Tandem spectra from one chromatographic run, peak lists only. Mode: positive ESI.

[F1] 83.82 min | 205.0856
104.138 34.2
121.156 10.0
146.984 6.8
148.088 10.2
149.185 100.0
160.159 6.6
161.177 3.0
163.058 83.3
164.024 14.4
171.141 6.5
177.125 9.6
188.162 24.4
190.132 4.2

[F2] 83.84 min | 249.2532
118.122 36.8
132.138 100.0
192.137 3.3

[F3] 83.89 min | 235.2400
118.071 100.0
132.073 8.1
136.150 2.7
138.068 18.4
174.978 5.4
178.135 20.6
193.014 9.5
217.139 5.9
218.142 2.1

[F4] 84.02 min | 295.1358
138.171 6.4
180.193 14.2
196.158 17.5
220.197 11.7
221.068 5.6
235.149 11.5
237.301 9.7
238.273 100.0
239.025 4.0
253.127 5.6
259.195 4.3
263.280 6.7
277.221 58.6
278.225 25.8

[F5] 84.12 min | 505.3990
283.153 26.5
393.224 14.5
417.230 26.1
420.320 25.1
421.056 34.2
445.154 46.6
446.259 26.9
447.235 29.9
463.184 14.2
464.122 11.3
469.398 16.1
487.513 100.0
488.490 50.7
497.213 69.4

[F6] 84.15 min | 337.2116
252.082 8.5
253.170 18.9
256.053 8.5
265.330 8.7
278.262 9.3
279.194 23.8
280.234 9.5
291.270 12.7
295.278 12.8
301.304 11.0
309.209 7.6
319.341 100.0
320.224 23.0
327.835 5.2

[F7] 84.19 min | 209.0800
112.129 2.9
138.179 3.1
149.004 79.0
151.071 3.9
152.080 13.9
153.067 2.9
163.113 3.0
165.162 2.2
166.887 44.7
167.865 2.6
173.221 2.5
181.074 3.2
190.945 100.0
192.125 4.3

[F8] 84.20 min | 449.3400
108.880 63.1
109.101 100.0
132.960 74.6
149.021 86.4
151.096 74.4
179.027 70.7
193.017 60.3
209.243 70.4
258.130 71.6
317.285 76.8
425.769 86.6

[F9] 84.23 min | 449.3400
289.012 11.5
290.068 20.9
291.242 12.3
309.129 17.8
365.075 12.8
389.184 26.1
389.942 12.1
391.143 9.6
392.899 14.0
405.130 11.1
407.310 12.0
431.309 100.0
432.275 23.6
433.107 24.3

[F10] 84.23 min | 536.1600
149.045 42.7
167.055 14.6
221.084 10.2
281.051 57.6
299.061 100.0
320.919 16.3
344.976 13.1
358.843 9.7
359.028 15.5
415.036 52.2
417.856 45.5
451.861 12.5
476.758 11.2
476.870 95.7

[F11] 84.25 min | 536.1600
281.095 24.0
417.975 3.1
476.844 5.8
503.156 37.9
517.579 2.6
519.136 100.0
519.825 5.9

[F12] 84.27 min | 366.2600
154.126 26.0
281.102 27.0
303.963 16.2
306.209 75.6
307.096 8.0
308.337 10.2
309.091 28.9
310.106 8.5
322.249 8.7
324.268 15.2
331.306 13.7
335.858 8.8
348.358 100.0
349.290 60.5

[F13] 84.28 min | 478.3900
263.901 3.6
304.903 16.5
322.914 29.7
360.838 26.7
418.857 6.6
419.851 100.0
437.863 3.6
478.389 2.3

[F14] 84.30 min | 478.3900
357.179 12.5
361.088 17.2
392.815 21.2
393.983 11.8
417.932 19.7
419.107 35.6
420.127 27.0
421.206 13.5
434.244 8.7
435.252 15.0
443.457 11.7
460.206 100.0
461.285 69.3
468.992 17.9

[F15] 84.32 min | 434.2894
276.220 23.5
289.322 29.2
290.224 22.0
321.004 21.9
322.945 55.3
335.187 20.8
349.161 54.6
374.336 31.1
376.308 36.6
392.412 25.2
398.249 32.7
416.319 91.8
417.312 100.0
425.285 25.6

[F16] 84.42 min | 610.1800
149.044 15.1
167.055 6.2
221.084 24.0
239.094 16.6
281.050 10.6
285.009 30.1
296.330 4.4
299.061 22.0
344.975 5.4
355.069 100.0
400.984 9.8
415.036 8.8
418.994 8.3
591.661 5.0

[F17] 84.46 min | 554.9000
313.306 3.7
314.246 3.4
469.420 3.9
470.281 11.2
494.371 7.2
495.221 10.5
496.380 3.6
497.349 9.6
499.590 2.6
519.401 4.8
533.373 3.0
536.544 15.1
537.791 100.0
538.684 9.5

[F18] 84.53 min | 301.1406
151.171 16.5
167.079 13.4
171.062 13.5
183.164 12.1
240.264 52.3
241.183 74.6
243.113 15.7
244.303 17.4
245.098 48.2
259.159 21.1
265.255 13.3
266.259 8.9
283.311 100.0
284.271 51.0

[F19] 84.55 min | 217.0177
59.088 8.8
115.038 3.6
141.137 4.1
143.080 3.2
155.105 11.1
156.102 3.6
157.092 100.0
157.991 37.9
173.122 16.4
175.102 7.3
175.996 64.1
198.146 10.0
199.207 38.1
200.192 9.0

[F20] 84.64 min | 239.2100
124.125 18.8
138.115 12.9
139.103 13.9
140.081 7.5
164.169 9.3
166.138 17.8
167.144 14.6
179.113 15.6
182.176 39.6
195.142 5.5
196.177 29.4
197.060 15.1
221.202 100.0
222.179 35.7

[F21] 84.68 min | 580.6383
301.267 8.5
302.175 15.3
463.337 6.0
495.357 12.0
496.084 6.5
506.791 5.3
520.254 9.8
521.165 14.1
522.515 7.9
523.420 9.9
537.898 11.6
562.584 86.5
563.623 100.0
564.453 7.4

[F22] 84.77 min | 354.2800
103.082 100.0
118.136 50.7
175.089 61.2
294.208 2.2
337.276 34.1

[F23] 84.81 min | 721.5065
184.051 18.6
477.331 21.7
551.610 34.4
595.459 96.3
636.227 23.6
637.158 24.3
658.529 18.0
661.404 34.0
663.698 33.1
677.342 18.1
702.849 59.6
703.689 100.0
704.667 74.4
705.589 21.5

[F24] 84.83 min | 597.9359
341.288 9.8
351.290 10.0
353.243 10.0
455.338 10.3
512.370 16.2
513.254 77.9
537.649 58.1
538.696 25.1
539.468 11.8
540.410 18.5
562.616 18.1
579.470 55.5
580.414 78.8
581.399 100.0

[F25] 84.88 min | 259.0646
162.179 100.0
175.216 9.8
185.069 49.7
189.224 6.5
199.132 65.9
200.069 18.2
202.130 18.2
203.032 8.3
215.230 9.0
217.228 27.9
231.158 11.7
240.290 11.5
241.154 55.0
242.210 20.6

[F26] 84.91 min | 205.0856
104.064 28.9
133.061 6.0
145.111 6.4
146.094 14.8
147.002 30.2
149.129 75.5
159.121 7.9
161.166 19.8
161.937 8.0
163.071 100.0
164.010 20.4
171.195 8.4
187.141 33.7
188.197 34.9

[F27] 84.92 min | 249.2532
118.122 35.4
132.138 100.0
192.138 4.1

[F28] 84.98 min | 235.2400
118.121 100.0
132.107 6.7
136.121 3.2
138.062 13.7
175.116 4.5
178.161 21.7
192.964 13.4
217.090 5.3

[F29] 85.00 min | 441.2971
129.082 11.6
185.025 22.7
241.206 11.3
269.246 8.7
315.212 51.6
353.282 9.9
356.046 24.5
357.101 59.1
381.269 89.0
383.129 16.4
395.358 9.1
399.453 11.9
423.335 100.0
424.286 40.1

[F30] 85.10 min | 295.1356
140.082 14.5
178.179 6.8
179.086 6.2
181.131 18.5
195.140 6.5
196.190 34.9
209.214 6.0
221.196 5.7
235.251 16.0
236.048 6.0
237.200 13.5
238.259 100.0
277.224 80.1
278.175 45.3

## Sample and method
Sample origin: Homo sapiens
Mass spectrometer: LTQ Orbitrap Velos
Study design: Primary human airway epithelial cells were infected with icMERS-CoV or mock-infected and collected over a time course (0 to 48 h) for lipidomics. The design allows comparison of infected versus mock cells at matched time points.
Sample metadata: extract: MPLEx chloroform/methanol, organic phase; time: 36 h; method: lipidomics, positive mode, LTQ Orbitrap Velos, HSS T3 column; material: primary human airway epithelial cells; treatment: mock infection
Project: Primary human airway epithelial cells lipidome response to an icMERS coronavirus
